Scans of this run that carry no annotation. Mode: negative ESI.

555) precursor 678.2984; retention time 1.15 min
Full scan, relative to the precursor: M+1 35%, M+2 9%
strong (>30%): 531.3008
medium (5-30%): 678.2971 215.1218 124.0066
weak (<5%): 96.9591 215.0973 60.8944 215.1458 215.1523 112.9850 60.8974

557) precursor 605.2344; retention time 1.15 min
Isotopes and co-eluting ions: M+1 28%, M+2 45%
strong (>30%): 531.3005
medium (5-30%): 605.2319
weak (<5%): 96.9590

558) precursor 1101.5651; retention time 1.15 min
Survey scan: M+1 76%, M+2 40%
strong (>30%): 531.3007
weak (<5%): 1101.5746 96.9590 704.3986 532.3061

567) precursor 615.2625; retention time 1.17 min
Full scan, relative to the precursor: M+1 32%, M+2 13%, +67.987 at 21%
strong (>30%): 531.3007
weak (<5%): 96.9590 267.0743 112.9844

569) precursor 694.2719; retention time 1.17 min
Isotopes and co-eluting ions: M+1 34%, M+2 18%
strong (>30%): 531.3004
medium (5-30%): 124.0066
weak (<5%): 96.9590 112.9848 60.9221 68.9947 532.2969 267.0757 671.5652 57.0335 399.1522 437.1991 204.9628

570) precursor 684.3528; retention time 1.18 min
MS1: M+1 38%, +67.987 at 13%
strong (>30%): 531.3006
medium (5-30%): 532.3054 684.3521 96.9592
weak (<5%): 553.2781 112.9845 60.9174 165.0191 576.1711 131.0524

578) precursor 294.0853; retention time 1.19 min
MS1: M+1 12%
strong (>30%): 234.0634 178.0366 294.0849
medium (5-30%): 206.0683 59.0128 192.0378 216.0523 207.0396
weak (<5%): 164.0459 150.0416 189.0412 191.0583 217.0368 136.0148 173.0460 121.0148 138.0413 161.0101 174.0305 163.0621

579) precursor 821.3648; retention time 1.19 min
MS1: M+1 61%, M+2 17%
strong (>30%): 531.3003
medium (5-30%): 215.0303 215.0563 112.9847 821.3652 267.0742 68.9948 96.9594 135.0306
weak (<5%): 60.9265 553.2812 57.0335 87.0076 97.0650 532.3019 58.9411 137.1380 678.2242 58.0275 60.9235 160.0787

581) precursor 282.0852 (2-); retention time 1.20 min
strong (>30%): 150.0415
medium (5-30%): 282.0847 133.0148
weak (<5%): 108.0195 107.0356 126.0302

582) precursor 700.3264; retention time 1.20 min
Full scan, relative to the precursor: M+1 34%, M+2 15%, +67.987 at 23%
strong (>30%): 531.3007
medium (5-30%): 532.3035
weak (<5%): 96.9590 60.9187 112.9847 68.9948 88.0395 628.8909 55.9727 127.9967

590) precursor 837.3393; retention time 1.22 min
strong (>30%): 531.3006 215.1635
medium (5-30%): 267.0742 112.9848 135.0310 532.3018 96.9593 301.7044
weak (<5%): 87.0077 68.9949 373.7731 104.9842 99.0456 273.0325 584.2294 117.9238

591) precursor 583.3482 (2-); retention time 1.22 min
strong (>30%): 583.3488 215.4448 285.1578 130.0866 515.3047
medium (5-30%): 99.0078 270.2197 243.1467 57.0335 97.0650 112.9844 87.0077 172.1089 129.0661 60.8135 371.2289 99.0439 225.1370 113.0602 199.1820 95.0492 243.1717

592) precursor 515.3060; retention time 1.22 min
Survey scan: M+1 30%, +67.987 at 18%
strong (>30%): 515.3054
weak (<5%): 96.9592 87.0075 121.0287 177.0555 133.0652 113.0598 112.9846 97.0652 57.0336

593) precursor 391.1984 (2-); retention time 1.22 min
strong (>30%): 87.0077 57.0335 113.0599 97.0650 95.0493 391.1983 99.0442
medium (5-30%): 215.4653 333.1572 259.1203 145.0503 215.4393 73.0285 143.0710 159.0656 216.0893 370.9959 244.0851 127.0396 89.0234 59.0128 164.0711

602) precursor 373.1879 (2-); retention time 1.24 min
strong (>30%): 87.0078 57.0335 113.0600 95.0492 97.0649 59.0128
medium (5-30%): 143.0704 89.0233 99.0441 73.0284 159.0658 155.0707 71.0128 127.0393 265.1651 185.0809 111.0441 355.1389 129.0549 87.0440 137.0600 125.0599

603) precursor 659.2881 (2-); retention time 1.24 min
strong (>30%): 531.3009
medium (5-30%): 215.8469 112.9850 87.0077
weak (<5%): 68.9948 215.8727 60.7529 57.0336 96.9591 532.3038 113.0598 59.0131 99.0443 89.0240 637.6168 126.1396 126.8629 238.7477 524.1045 78.5534 62.0117 81.6589

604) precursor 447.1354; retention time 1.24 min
strong (>30%): 447.1352
medium (5-30%): 87.0077 78.9581 57.0335 149.0001
weak (<5%): 113.0601 97.0652 99.0442 59.0129 95.0493 159.0656 259.1191 145.0495 89.0235 73.0285 127.0396 158.9244 179.0111 143.0704 71.0129 417.1275 83.0490

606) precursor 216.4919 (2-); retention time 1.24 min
strong (>30%): 89.0235 104.0342
medium (5-30%): 172.9923 148.0431 187.1085 87.0076 219.0598 130.0865 145.0262 73.0285 57.0336 146.0820 172.1061 59.0128 97.0648 88.0396 175.1128 199.0976 113.0598 74.0235 173.0454 155.1071

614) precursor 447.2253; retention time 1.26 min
strong (>30%): 87.0079 78.9580 215.9685 57.0336 149.0002 113.0599 99.0442 97.0651 95.0492
medium (5-30%): 59.0127 89.0234 159.0658 145.0497 73.0284 71.0127 143.0709 179.0110 129.0547 127.0391 259.1199 158.9251 199.0978

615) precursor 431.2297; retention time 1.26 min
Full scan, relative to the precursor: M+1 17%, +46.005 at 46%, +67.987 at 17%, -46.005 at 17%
strong (>30%): 87.0078 231.0752 431.2238 57.0336 113.0599 199.0374 95.0492 97.0650 173.0579
medium (5-30%): 59.0128 143.0710 99.0442 89.0234 159.0657 73.0284 129.0546 411.0065 187.0971 127.0390 390.9968 125.0598 83.0490

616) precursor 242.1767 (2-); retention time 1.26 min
strong (>30%): 242.1762 225.1496
medium (5-30%): 181.1594 168.0426 78.9581 88.0394 89.0235 224.1655 152.9952
weak (<5%): 130.0614 87.0077 198.1856 110.0241 171.0063 109.0398 131.0702 200.0544 198.1587 219.0153 112.0506 130.0867 59.0128

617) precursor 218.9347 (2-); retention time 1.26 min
strong (>30%): 88.0394 133.0649 174.9902 146.0814 89.0235 87.0078
medium (5-30%): 191.0713 173.0607 147.0851 190.9878 145.0616 198.9995 175.0381 89.0431 57.0336 71.0130 178.9923 60.9206 177.0916 71.0492 151.0260 60.9236

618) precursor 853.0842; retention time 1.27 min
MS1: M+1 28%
strong (>30%): 853.0856 531.3015
medium (5-30%): 112.9850 97.0648 60.9178 68.9949 532.3005 702.3931 87.0080 470.1873 702.2711 225.0513

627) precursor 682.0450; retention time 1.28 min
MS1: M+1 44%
strong (>30%): 453.0334 682.0425 213.0143
medium (5-30%): 143.0103 60.9218 97.0650 650.0541 112.9845 57.0336 87.0078 301.7060 239.0117 89.0236 68.9948
weak (<5%): 113.0595 404.9108 99.0444 531.3011 329.2403 304.7434 338.8375 286.7596

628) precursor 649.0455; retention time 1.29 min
strong (>30%): 649.0443
medium (5-30%): 215.1801 435.0226 191.9741 112.9845
weak (<5%): 57.0335 386.0221 89.0232 629.0391 213.0148 353.0217 97.0649 113.0598 367.0197 580.0516 531.3059 87.0077 385.0123 347.0128 256.0041 99.0438 380.0381

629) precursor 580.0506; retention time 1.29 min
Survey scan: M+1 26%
strong (>30%): 580.0500
medium (5-30%): 367.0360 216.0955
weak (<5%): 57.0336 87.0078 560.0436 89.0235 559.0402 491.0470 99.0440 97.0651 113.0596 347.2609 79.9565 511.0404 353.7548 440.2610 471.0239 159.0658 380.1240 78.0809

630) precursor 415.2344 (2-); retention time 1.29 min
strong (>30%): 87.0078 415.2316 143.0705 57.0336 97.0650 113.0597
medium (5-30%): 216.0806 59.0128 125.0603 73.0285 216.1072 99.0440 327.0051 95.0493 243.1242 85.0286 155.0707 89.0233 185.0810 60.7243 139.0763 395.0099

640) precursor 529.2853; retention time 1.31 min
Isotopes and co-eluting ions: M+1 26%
strong (>30%): 529.2839
medium (5-30%): 96.9592
weak (<5%): 87.0075 219.0193 57.0333 165.0181 113.0597 99.0441 89.0231 97.0647 121.0286 177.0547 143.0707 133.0644 95.0490 154.0608 110.9135 59.0126 112.9836 68.9949 53.9610

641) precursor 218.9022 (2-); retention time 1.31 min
strong (>30%): 88.0394 146.0816 215.4899
medium (5-30%): 174.9898 89.0235 133.0654 190.9879 87.0079 173.0606 191.0716 147.0847 89.0430 71.0493 145.0612 71.0128 60.8029 175.0381 198.9821 178.9927 175.1127 57.0336 172.9757

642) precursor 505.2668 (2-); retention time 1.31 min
strong (>30%): 215.4856 87.0077 57.0336 97.0649 505.2682
medium (5-30%): 99.0442 89.0234 113.0598 95.0493 159.0651 59.0129 60.8024 127.0392 145.0498 71.0128 259.1189 73.0285 71.0492 459.2108 213.4862 166.0198 333.9985

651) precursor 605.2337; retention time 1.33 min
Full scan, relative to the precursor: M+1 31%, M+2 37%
strong (>30%): 531.3004
medium (5-30%): 605.2305 89.0233 57.0335
weak (<5%): 87.0075 113.0598 97.0651 301.7054 60.9211 96.9589 273.0610 59.0129 370.8864 112.9847 301.9921

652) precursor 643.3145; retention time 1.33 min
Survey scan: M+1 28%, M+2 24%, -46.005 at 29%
strong (>30%): 531.3008
medium (5-30%): 97.0650 60.9212 57.0335
weak (<5%): 219.1807 99.0444 174.7982 149.8226 64.9944

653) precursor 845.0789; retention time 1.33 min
strong (>30%): 215.1449
medium (5-30%): 60.8864 845.0712 215.1702 185.1678 471.5265 307.3604

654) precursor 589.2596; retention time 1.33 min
strong (>30%): 531.3014
medium (5-30%): 589.2583 215.1317 215.1583 87.0080 89.0235 57.0336
weak (<5%): 113.0602 515.3047 97.0648 96.9593 59.0127 171.8510 574.6751 112.9851 181.7807 118.0561 177.0542 54.0057

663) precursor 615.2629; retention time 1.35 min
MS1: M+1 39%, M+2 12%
strong (>30%): 531.3010
weak (<5%): 96.9592 60.9230 60.9267 87.0074 423.8408 57.0335 91.9930 55.9511

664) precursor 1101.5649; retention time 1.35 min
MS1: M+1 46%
strong (>30%): 531.3007
weak (<5%): 96.9594 1101.5648 812.4138 1091.9304 107.0020 130.8414 130.8306 238.8234

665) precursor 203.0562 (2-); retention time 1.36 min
strong (>30%): 99.0078 159.0421
medium (5-30%): 203.0561 71.0128 87.0078 171.0293 75.0078 129.0186 116.0497 113.0235 73.0285 95.0129 85.0285 155.0345 145.0500
weak (<5%): 127.0394 109.0285 140.0106 87.0441 89.0233 153.0187 126.0314

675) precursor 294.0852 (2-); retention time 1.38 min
strong (>30%): 234.0633 178.0366 294.0850
medium (5-30%): 206.0683 59.0129 207.0398 216.0522 96.9591
weak (<5%): 192.0383 164.0465 150.0417 219.1066 189.0414 191.0572 173.0463 206.0895 136.0147 217.0363 163.0620 94.0036 60.5703

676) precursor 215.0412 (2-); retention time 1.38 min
strong (>30%): 153.1278 171.1023 125.0964
medium (5-30%): 197.1179 87.0077 89.0235 153.0914 103.0390 219.1122 57.0334 194.9863 73.0285 111.0802 59.0126 171.1379 104.0340 97.0645 166.9918 127.0752 195.0054 115.0197 128.9942

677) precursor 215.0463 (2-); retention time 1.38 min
strong (>30%): 153.1279 171.1020 125.0965
medium (5-30%): 153.0915 197.1180 87.0078 89.0235 103.0391 194.9866 59.0127 111.0803 73.0282 171.1374 57.0334 104.0343 166.9915 127.0751 60.9220 97.0648 115.0198 131.0705
weak (<5%): 195.0056

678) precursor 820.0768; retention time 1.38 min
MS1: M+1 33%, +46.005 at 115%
strong (>30%): 820.0740
medium (5-30%): 60.9176 701.6554 446.2532 620.6407 140.1749 113.0593 60.9205 109.9931 178.8588

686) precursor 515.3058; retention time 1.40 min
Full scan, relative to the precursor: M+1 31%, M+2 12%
strong (>30%): 515.3054
medium (5-30%): 96.9591
weak (<5%): 219.2764 57.0336 87.0078 177.0556 92.9843 429.7282 170.0213 113.0593 231.0144 121.0283 219.2569

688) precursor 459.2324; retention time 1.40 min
strong (>30%): 459.2306 191.1075 245.0908
medium (5-30%): 215.7534
weak (<5%): 57.0334 78.9578 113.0596 97.0648 87.0076 245.0628 215.7892 59.0129 89.0231 99.0440 73.0284 95.0491 252.1636 325.9776 213.1513 215.8172 139.0752 293.3356

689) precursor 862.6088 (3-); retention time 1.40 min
strong (>30%): 215.0369 215.0632
medium (5-30%): 2375.9941 208.9571

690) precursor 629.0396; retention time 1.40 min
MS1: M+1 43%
strong (>30%): 629.0397
medium (5-30%): 215.0279 215.0547
weak (<5%): 60.9236 609.0275 416.0285 57.0335 113.0607

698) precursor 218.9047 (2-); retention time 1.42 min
strong (>30%): 88.0393 174.9897 146.0820 190.9888 198.9997 178.9925 198.9821 89.0237
medium (5-30%): 170.9866 175.0371 133.0649 191.0727 60.5893 147.0848 71.0492 87.0080 57.7153 199.0178 155.2272 85.1373 84.2411 132.9894

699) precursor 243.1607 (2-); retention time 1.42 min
strong (>30%): 243.1594 181.1595
medium (5-30%): 225.1496 215.4539 110.0238
weak (<5%): 139.1120 87.0077 226.1527 130.0860 57.0333 182.1619 222.9985 59.0125 99.9246 199.1816 85.0645 73.0284 60.8113 199.1336 131.0703 89.0231 200.0549

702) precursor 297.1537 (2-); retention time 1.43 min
strong (>30%): 297.1546
medium (5-30%): 183.0120
weak (<5%): 197.0280 217.4345 279.1980 253.2175 57.0337 253.1829 198.0359 276.9909 237.1857 256.9848 60.6296 87.0079 235.2081 279.1634 255.1975 184.0199 230.0272 235.1716 83.0494 73.0285

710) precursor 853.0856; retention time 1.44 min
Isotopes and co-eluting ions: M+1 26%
strong (>30%): 853.0855
medium (5-30%): 60.9199 60.9239 60.9268 325.0383 213.0147 60.9158 99.9542 702.2451 129.0272 597.4761

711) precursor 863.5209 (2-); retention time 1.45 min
strong (>30%): 217.2361 435.0204
medium (5-30%): 682.0409 169.5107 278.2435 676.9773 649.0431 749.8805

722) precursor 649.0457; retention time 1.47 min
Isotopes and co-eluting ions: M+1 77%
strong (>30%): 649.0445
medium (5-30%): 435.0225 215.1813 191.9737 386.0191
weak (<5%): 629.0390 353.0242 275.0250 213.0151 176.0706 367.0175 521.0220 387.0241 347.0129 385.0093 218.9614 580.0549 112.9845 508.1947 257.0117 204.0078 434.0247

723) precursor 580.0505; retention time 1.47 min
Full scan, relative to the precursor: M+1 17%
strong (>30%): 580.0499
medium (5-30%): 367.0356
weak (<5%): 560.0460 491.0461 60.9221 559.0383 248.2663 347.2583 505.5115 79.9461 87.0077 338.8559 296.6743 427.3288 169.9279

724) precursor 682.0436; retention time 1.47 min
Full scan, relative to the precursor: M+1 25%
strong (>30%): 453.0338 682.0427
medium (5-30%): 213.0149 143.0105 650.0543
weak (<5%): 383.0311 229.0105 239.0110 541.1780 648.1948 221.2337 159.1023 160.0285 148.1278

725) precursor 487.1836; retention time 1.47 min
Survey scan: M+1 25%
strong (>30%): 259.1066 73.0398 487.1842 218.1750
medium (5-30%): 57.0338 59.0131 87.0082 113.0607 83.0154

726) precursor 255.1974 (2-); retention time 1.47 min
strong (>30%): 255.1967
weak (<5%): 218.1587 211.1702 234.9990 214.9924 57.0335 60.5978 92.9947 193.1593 209.1543 83.0490 167.1077 73.0287 211.1350 215.0129 87.0078 183.1385 206.9858 62.0706 55.7994 158.1008 119.3810

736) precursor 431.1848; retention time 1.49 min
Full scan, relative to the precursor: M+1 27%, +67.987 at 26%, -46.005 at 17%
strong (>30%): 231.0750 199.0379 173.0580
medium (5-30%): 411.0065 431.1851 78.9581 87.0077 57.0337 390.9943 113.0603 89.0235 231.0100 95.0495
weak (<5%): 95.0429 51.9504

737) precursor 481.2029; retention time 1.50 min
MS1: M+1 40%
strong (>30%): 481.2027
medium (5-30%): 211.0762 227.1077 133.0653 460.9972
weak (<5%): 440.9943 78.9579 152.9962 420.9922 286.2429 80.0501 93.0337

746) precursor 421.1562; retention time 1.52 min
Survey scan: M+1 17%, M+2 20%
strong (>30%): 217.2390 80.9640
medium (5-30%): 421.1577 108.1367 103.9081

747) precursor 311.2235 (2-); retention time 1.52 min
strong (>30%): 311.2230
medium (5-30%): 293.2130 197.0275 198.0357 183.0117 290.9836 217.2265 73.0285 269.2139
weak (<5%): 267.2337 230.0251 301.7103 239.2020 251.2038 267.2009 250.9940 249.2221 184.0189

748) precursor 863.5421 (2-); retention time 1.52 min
strong (>30%): 435.0198 702.4034 650.0433 367.0144 651.2865 153.0358 1315.2023 213.0129 143.4857
medium (5-30%): 371.5320 127.4383

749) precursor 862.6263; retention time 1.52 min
strong (>30%): 60.9228 213.0134 143.1210 702.3487 371.0714
medium (5-30%): 143.0731 93.9696

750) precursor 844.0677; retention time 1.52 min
strong (>30%): 60.9180 702.3756 60.9212 670.6676 663.9250 376.2689 233.8268 66.9669

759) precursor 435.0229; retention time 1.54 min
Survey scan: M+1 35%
strong (>30%): 435.0233
weak (<5%): 216.8355 415.0210 347.0101 327.0049 395.0100 367.0172 57.8952 233.0067 305.1255 120.8385 139.9177 273.2759 57.0333 62.0149

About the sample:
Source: Danio rerio
Mass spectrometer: Thermo Q Exactive HF-X Orbitrap
Study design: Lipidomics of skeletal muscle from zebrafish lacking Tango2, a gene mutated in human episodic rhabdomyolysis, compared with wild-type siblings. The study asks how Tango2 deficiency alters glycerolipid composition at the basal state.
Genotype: wild type
Method: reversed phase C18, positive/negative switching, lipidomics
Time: 4 weeks
Material: muscle
Run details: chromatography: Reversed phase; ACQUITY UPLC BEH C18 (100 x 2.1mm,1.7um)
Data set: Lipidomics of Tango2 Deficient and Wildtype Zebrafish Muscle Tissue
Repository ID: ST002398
